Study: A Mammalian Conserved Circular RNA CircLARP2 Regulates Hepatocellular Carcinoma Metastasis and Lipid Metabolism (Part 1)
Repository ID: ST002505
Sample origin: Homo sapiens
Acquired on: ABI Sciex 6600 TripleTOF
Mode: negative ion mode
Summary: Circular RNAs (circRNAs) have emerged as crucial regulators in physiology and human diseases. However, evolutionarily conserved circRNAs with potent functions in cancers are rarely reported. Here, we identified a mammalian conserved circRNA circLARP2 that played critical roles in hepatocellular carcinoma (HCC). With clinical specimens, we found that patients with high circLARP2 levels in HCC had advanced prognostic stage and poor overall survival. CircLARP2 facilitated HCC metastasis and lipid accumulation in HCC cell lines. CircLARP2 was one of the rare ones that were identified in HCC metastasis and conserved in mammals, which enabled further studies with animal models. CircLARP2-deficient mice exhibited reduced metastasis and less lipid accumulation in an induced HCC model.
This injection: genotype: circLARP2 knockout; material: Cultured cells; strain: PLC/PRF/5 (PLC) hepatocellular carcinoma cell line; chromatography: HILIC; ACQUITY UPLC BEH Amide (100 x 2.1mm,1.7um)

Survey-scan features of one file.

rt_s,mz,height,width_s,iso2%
321,1183.007,2.4e3,16,-
321,1141.031,2.3e3,18,-
321,791.026,1.5e3,10,-
321,933.025,1.1e3,4,-
321,696.984,1.0e3,3,-
321,583.068,9.6e2,3,-
321,809.002,9.6e2,6,-
321,1067.516,9.2e2,10,-
321,408.022,4.2e3,3,-
321,490.020,3.8e3,4,-
321,217.032,3.2e3,6,-
321,1091.980,3.2e3,8,-
321,733.012,1.9e3,13,-
321,524.072,1.4e3,5,-
321,900.048,1.4e3,4,-
321,627.007,1.4e3,9,-
321,1096.558,1.3e3,4,-
321,565.008,9.9e2,13,-
321,776.064,9.6e2,4,-
321,1128.036,9.6e2,3,-
321,440.039,9.6e2,3,-
321,772.089,9.6e2,6,-
322,731.023,7.6e3,6,-
322,537.015,3.4e3,17,-
322,428.018,2.7e3,8,-
322,694.076,2.4e3,9,-
322,448.057,2.4e3,10,-
322,854.999,2.2e3,6,-
322,1096.525,1.9e3,4,-
322,783.027,1.6e3,29,-
322,973.526,1.6e3,7,-
322,187.025,1.5e3,5,-
322,862.497,1.5e3,3,-
322,157.123,1.5e3,3,-
322,1108.004,1.2e3,10,-
322,526.979,1.2e3,8,-
322,879.564,1.1e3,5,-
322,528.972,9.2e2,7,-
322,1161.004,9.2e2,4,-
322,282.979,9.2e2,5,-
322,308.364,9.2e2,3,-
322,591.025,5.6e3,6,-
322,813.023,4.7e3,12,20
322,1172.972,4.6e3,12,-
322,650.019,3.3e3,6,-
322,977.015,2.9e3,8,-
322,1151.016,2.2e3,5,-
322,932.526,2.0e3,6,-
322,882.036,2.0e3,3,-
322,673.016,1.9e3,5,-
322,896.027,1.8e3,19,-
322,335.037,1.7e3,4,-
322,127.002,1.2e3,10,-
323,484.995,4.7e3,4,-
323,944.006,2.9e3,8,-
323,608.982,2.5e3,11,-
323,650.009,2.1e3,8,-
323,783.015,2.0e3,12,-
323,773.001,1.7e3,6,-
323,1018.952,1.5e3,6,-
323,184.060,1.1e3,9,-
323,483.007,1.1e3,13,-
323,1020.000,9.7e2,10,-
323,1188.941,9.3e2,7,-
324,780.000,2.9e3,8,-
324,217.037,2.8e3,5,-
324,577.005,2.0e3,4,-
324,1026.019,1.9e3,6,-
324,499.041,1.9e3,6,-
324,1025.987,1.9e3,7,-
324,1164.995,1.6e3,7,-
324,569.004,1.5e3,10,-
324,284.048,1.2e3,8,-
324,906.021,1.2e3,6,-
324,958.983,1.1e3,7,-
324,264.012,1.0e3,9,-
324,944.504,1.0e3,4,-
324,709.002,9.3e2,6,-
324,926.964,5.0e3,6,-
324,402.998,4.4e3,7,-
324,575.990,3.6e3,5,-
324,362.980,2.5e3,8,-
324,1173.992,2.3e3,3,-
324,381.005,2.2e3,5,-
324,568.011,2.0e3,6,-
324,942.992,1.8e3,8,-
324,428.026,1.7e3,7,-
324,233.089,1.6e3,4,-
324,1038.002,1.5e3,5,-
324,401.000,1.5e3,13,-
324,932.038,1.3e3,5,-
324,157.125,1.2e3,4,-
324,865.041,1.1e3,6,-
324,746.983,1.1e3,4,-
324,663.044,9.7e2,10,-
324,729.012,9.6e2,7,-
325,403.005,4.1e3,5,-
325,373.009,2.4e3,7,-
325,299.007,2.4e3,6,-
325,659.004,2.4e3,7,-
325,955.995,2.3e3,4,-
325,280.978,2.2e3,6,-
325,263.093,1.9e3,4,-
325,319.002,1.9e3,10,-
325,873.988,1.7e3,6,-
325,1196.931,1.1e3,5,-
325,897.004,1.1e3,5,-
325,1025.009,1.1e3,6,-
326,1008.975,4.9e3,12,-
326,778.994,2.3e3,8,-
326,861.001,2.3e3,4,-
326,672.965,2.3e3,8,-
326,697.995,1.9e3,5,-
326,1037.986,1.9e3,4,-
326,832.989,1.7e3,6,-
326,631.039,1.3e3,4,-
326,750.994,1.2e3,6,-
326,1119.991,1.1e3,7,-
326,873.971,1.0e3,4,-
326,1001.988,1.0e3,4,-
326,791.970,9.4e2,6,-
326,181.011,5.8e3,10,-
326,455.006,2.6e3,4,-
326,918.970,2.4e3,4,-
326,927.967,1.8e3,6,-
326,668.975,1.7e3,3,-
326,680.963,1.6e3,6,-
326,996.991,1.5e3,3,-
326,1020.954,1.3e3,3,-
326,262.067,1.3e3,9,-
327,328.984,8.6e3,13,-
327,1090.969,6.6e3,10,-
327,485.001,4.5e3,3,-
327,217.003,4.0e3,11,-
327,614.987,2.6e3,6,-
327,335.033,1.7e3,5,-
327,474.091,1.4e3,3,-
327,1106.949,1.2e3,8,-
327,1188.962,1.0e3,4,-
327,868.925,9.7e2,3,-
328,99.006,6.7e3,7,-
328,291.006,3.9e3,7,-
328,754.978,3.4e3,9,-
328,198.074,1.9e3,12,-
328,442.997,1.2e3,6,-
328,236.997,1.1e3,7,-
328,127.000,1.0e3,8,-
328,1032.925,1.0e3,3,-
328,532.989,3.4e3,5,-
328,591.023,2.7e3,3,-
328,393.068,1.1e3,4,-
329,262.071,1.7e3,4,-
329,119.017,1.1e3,7,-
330,61.018,4.2e3,37,-
330,263.098,2.4e3,3,-
330,825.451,2.2e3,6,-
330,850.028,1.5e3,3,-
330,201.024,1.4e3,5,-
330,827.049,1.1e3,4,-
330,374.040,5.2e3,3,-
330,241.013,5.0e3,3,-
330,487.089,3.6e3,3,-
330,568.039,1.7e3,3,-
330,233.085,1.5e3,5,-
330,405.024,1.3e3,5,-
330,130.086,1.2e3,9,-
330,884.128,1.2e3,3,-
331,696.165,6.6e3,2,-
331,227.103,2.7e3,3,-
331,486.038,2.2e3,3,-
331,514.103,1.7e3,3,-
331,225.084,1.1e3,5,-
331,108.013,1.1e3,5,-
332,219.042,6.5e3,3,-
332,239.064,5.7e3,3,-
332,216.047,3.7e3,5,-
332,515.066,3.6e3,3,-
332,432.094,3.6e3,3,-
332,78.959,3.0e3,5,-
332,656.177,2.9e3,4,-
332,437.102,2.8e3,3,-
332,546.148,1.3e3,4,-
332,654.157,1.2e3,3,-
332,282.079,1.0e3,6,-
332,648.076,1.0e3,3,-
332,181.070,6.6e3,10,-
332,113.024,5.3e3,5,-
332,434.119,4.5e3,4,-
332,404.034,4.4e3,4,-
332,180.067,3.8e3,14,-
332,243.093,2.6e3,6,-
332,182.043,2.5e3,3,-
332,259.074,1.6e3,7,-
332,159.030,1.3e3,8,-
332,168.076,1.3e3,6,-
332,71.014,1.3e3,7,-
332,63.962,1.2e3,6,-
333,246.060,8.3e3,6,-
333,420.116,3.3e3,3,-
333,291.096,2.8e3,5,-
333,173.016,2.7e3,9,-
333,85.029,2.6e3,4,-
334,374.101,3.6e3,6,-
334,87.771,2.0e3,7,-
334,517.109,2.0e3,4,-
334,257.065,1.9e3,8,-
334,171.139,1.7e3,9,-
334,226.081,1.7e3,6,-
334,143.034,1.5e3,5,-
334,226.044,8.1e3,6,-
334,312.100,6.2e3,7,-
334,258.069,6.0e3,5,-
334,333.117,3.7e3,6,-
334,263.071,3.4e3,5,-
334,112.051,3.3e3,6,-
334,184.022,2.8e3,6,-
334,411.126,2.2e3,4,-
334,116.072,1.0e3,20,-
334,349.111,9.4e2,5,-
335,223.080,7.0e3,5,-
335,589.215,5.5e3,4,-
335,282.229,2.1e3,5,-
335,458.146,1.9e3,5,-
335,247.093,1.7e3,4,-
335,90.045,1.5e3,7,-
335,438.166,1.5e3,3,-
335,558.148,1.1e3,6,-
335,880.404,1.0e3,5,-
335,240.339,1.0e3,7,-
335,782.256,9.8e2,3,-
336,299.087,8.6e3,5,-
336,302.097,8.4e3,5,-
336,215.038,6.2e3,8,-
336,859.422,5.7e3,5,-
336,340.159,2.7e3,5,-
336,308.099,2.3e3,6,-
336,726.373,2.2e3,5,-
336,260.076,2.1e3,4,-
336,671.218,2.0e3,4,-
336,518.161,1.9e3,6,-
336,452.137,1.5e3,4,-
336,629.198,1.4e3,5,-
336,343.122,1.3e3,6,-
336,136.033,1.2e3,11,-
336,669.176,9.4e2,5,-
336,824.266,9.3e2,3,-
336,305.094,2.8e3,5,-
336,172.958,1.7e3,8,-
336,197.029,1.1e3,5,-
337,385.098,4.1e3,6,-
337,179.056,3.9e3,10,-
337,177.039,1.4e3,8,-
337,300.083,1.3e3,4,-
337,196.064,1.3e3,7,-
337,208.033,1.2e3,6,-
337,154.945,9.8e2,8,-
337,327.081,9.5e2,4,-
338,187.108,7.1e3,5,-
338,328.123,3.2e3,3,-
338,105.019,2.6e3,12,-
338,234.049,2.0e3,5,-
338,72.993,1.7e3,10,-
338,196.061,1.7e3,6,-
338,75.009,1.7e3,8,-
338,175.074,1.5e3,6,-
338,94.980,1.3e3,11,-
338,398.176,1.3e3,3,-
338,119.035,1.0e3,4,-
338,89.025,3.8e3,21,-
338,142.021,2.9e3,6,-
338,367.211,2.7e3,5,-
338,343.051,2.5e3,4,-
338,159.078,2.1e3,4,-
338,175.071,1.9e3,6,-
338,245.126,1.8e3,4,-
338,321.076,1.4e3,10,-
338,929.452,1.0e3,5,-
338,121.028,1.0e3,17,-
339,149.046,7.5e3,8,-
339,420.198,6.9e3,4,-
339,481.194,2.6e3,4,-
339,564.252,2.2e3,4,-
339,272.100,1.7e3,6,-
339,138.019,1.5e3,51,-
339,227.077,1.5e3,4,-
339,116.047,1.2e3,5,-
339,221.067,1.2e3,6,-
339,248.969,9.9e2,5,-
340,358.135,8.1e3,4,-
340,365.123,1.9e3,6,-
340,487.147,1.9e3,3,-
340,514.671,1.3e3,7,-
340,383.105,9.4e2,5,-
341,366.119,7.1e3,2,-
341,146.082,1.8e3,8,-
341,145.060,1.6e3,8,-
341,257.086,7.3e3,4,-
341,276.068,5.5e3,8,-
341,214.033,4.3e3,6,-
341,388.144,2.3e3,5,-
341,222.035,2.3e3,6,-
341,501.665,1.9e3,6,-
342,281.072,8.4e3,8,-
342,140.033,6.3e3,9,-
342,314.101,3.5e3,3,-
342,120.055,2.8e3,14,-
342,158.043,2.7e3,16,-
342,341.095,2.6e3,8,-
342,330.129,2.6e3,4,-
342,189.087,2.1e3,5,-
342,363.076,1.7e3,6,-
342,504.119,1.4e3,13,-
342,705.182,1.4e3,11,-
342,441.198,1.2e3,6,-
342,412.141,1.1e3,4,-
342,159.003,1.0e3,6,-
342,498.255,1.0e3,4,-
343,473.202,7.0e3,3,-
343,482.132,3.7e3,9,-
343,563.150,2.0e3,6,-
343,117.688,1.8e3,15,-
343,764.214,1.6e3,7,-
343,96.042,9.8e2,15,-
343,541.170,7.7e3,6,-
343,406.181,7.5e3,5,-
343,422.112,4.9e3,7,-
343,682.210,3.3e3,6,-
343,118.558,1.9e3,6,-
343,903.460,1.6e3,3,-
343,704.184,9.4e2,4,-
344,275.066,8.0e3,11,-
344,332.123,5.9e3,5,-
344,438.142,2.5e3,7,-
344,128.034,2.2e3,3,-
344,258.283,1.9e3,11,-
344,631.191,1.5e3,5,-
344,433.158,1.4e3,5,-
344,297.049,1.3e3,8,-
344,212.054,1.3e3,6,-
344,277.071,1.2e3,14,-
344,705.174,1.0e3,8,-
344,333.131,1.0e3,5,-
345,347.076,6.4e3,6,39
345,374.093,4.3e3,6,-
345,241.010,4.1e3,6,-
345,319.097,3.7e3,4,-
345,293.112,2.8e3,11,-
345,171.139,1.4e3,17,-
345,354.102,1.1e3,7,-
345,85.029,9.4e2,5,-
345,485.200,3.6e3,3,-
345,205.085,2.3e3,7,-
345,301.152,1.9e3,6,-
345,439.151,1.5e3,3,-
345,303.054,1.3e3,12,-
345,211.072,1.2e3,5,-
345,306.081,1.2e3,19,-
346,127.050,6.2e3,7,-
346,268.091,6.0e3,8,-
346,416.215,2.1e3,5,-
346,301.149,1.8e3,6,-
346,305.081,1.7e3,4,-
346,549.084,1.3e3,6,-
346,336.060,1.1e3,5,-
346,390.133,9.9e2,3,-
346,544.238,9.8e2,4,-
347,314.132,6.9e3,6,-
347,395.083,1.7e3,4,-
347,912.483,1.5e3,6,-
347,171.004,1.4e3,5,-
347,341.022,1.2e3,4,-
347,356.138,9.5e2,5,-
347,513.073,8.0e3,3,-
347,78.959,7.2e3,5,-
347,330.021,2.7e3,4,-
347,131.081,2.4e3,7,-
347,171.008,2.0e3,4,-
347,557.146,1.9e3,7,-
347,623.173,1.5e3,6,-
347,582.244,1.2e3,4,-
347,403.058,1.2e3,3,-
348,391.074,3.1e3,4,-
348,527.123,2.5e3,3,-
348,244.281,2.0e3,5,-
348,215.103,1.5e3,6,-
348,325.050,1.1e3,6,-
349,185.094,2.0e3,5,-
349,176.009,1.2e3,10,-
350,983.518,6.8e3,4,18
350,321.074,2.9e3,5,-
350,271.090,2.3e3,8,-
350,356.101,1.8e3,5,-
350,918.464,1.3e3,5,-
350,237.049,1.3e3,11,-
350,515.238,1.1e3,4,-
350,497.145,9.4e2,5,-
350,156.027,3.2e3,12,-
350,337.102,2.5e3,3,-
350,334.058,1.9e3,5,-
350,357.173,1.8e3,6,-
